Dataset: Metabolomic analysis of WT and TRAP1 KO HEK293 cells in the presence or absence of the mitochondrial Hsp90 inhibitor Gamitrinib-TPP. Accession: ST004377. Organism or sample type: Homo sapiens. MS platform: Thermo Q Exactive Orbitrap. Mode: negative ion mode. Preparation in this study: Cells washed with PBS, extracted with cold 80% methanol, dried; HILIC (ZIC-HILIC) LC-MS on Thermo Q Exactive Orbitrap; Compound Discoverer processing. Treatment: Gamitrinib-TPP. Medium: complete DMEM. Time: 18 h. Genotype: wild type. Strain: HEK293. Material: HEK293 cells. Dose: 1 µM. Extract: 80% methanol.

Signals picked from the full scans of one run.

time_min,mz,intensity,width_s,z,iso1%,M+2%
2.99,281.060,3.4e4,13,-,-,-
3.04,141.023,4.6e4,17,-,-,-
3.04,187.098,3.4e4,28,-,-,-
3.06,94.925,2.7e4,184,-,-,-
3.08,216.124,4.4e4,11,-,-,-
3.08,130.096,3.1e4,11,-,-,-
3.11,242.176,2.7e5,5,1,16,-
3.11,241.073,2.5e5,9,1,12,-
3.11,235.120,1.1e5,8,-,-,-
3.11,188.039,9.3e4,5,-,-,-
3.11,301.108,5.9e4,7,-,-,-
3.11,188.075,5.9e4,5,-,-,-
3.11,265.131,5.6e4,8,-,-,-
3.11,247.120,3.6e4,8,-,-,-
3.11,137.011,2.8e4,227,-,-,-
3.11,160.027,2.5e4,8,-,-,-
3.13,183.066,5.3e4,7,-,-,-
3.13,173.118,4.7e4,8,-,-,-
3.13,185.028,4.6e4,7,-,-,-
3.15,172.991,2.9e5,14,-,-,-
3.15,144.042,6.8e4,347,-,-,-
3.15,448.307,6.7e4,9,1,37,-
3.15,267.073,6.1e4,5,-,-,-
3.15,222.884,2.6e4,181,-,-,-
3.17,226.979,2.7e5,9,-,-,-
3.17,170.944,9.8e4,10,-,-,-
3.17,233.041,9.0e4,30,-,-,-
3.17,169.048,8.8e4,34,-,-,-
3.17,252.981,7.0e4,16,-,-,-
3.17,152.978,6.5e4,12,-,-,-
3.17,293.062,5.2e4,33,-,-,-
3.17,103.977,4.1e4,13,-,-,-
3.17,219.010,3.9e4,18,-,-,-
3.17,101.002,3.1e4,14,-,-,-
3.17,197.043,2.9e4,37,-,-,-
3.17,265.031,2.6e4,9,-,-,-
3.19,211.059,2.3e5,38,-,-,-
3.19,174.986,1.6e5,16,-,-,-
3.19,135.045,1.1e5,52,-,-,-
3.19,101.981,5.9e4,22,-,-,-
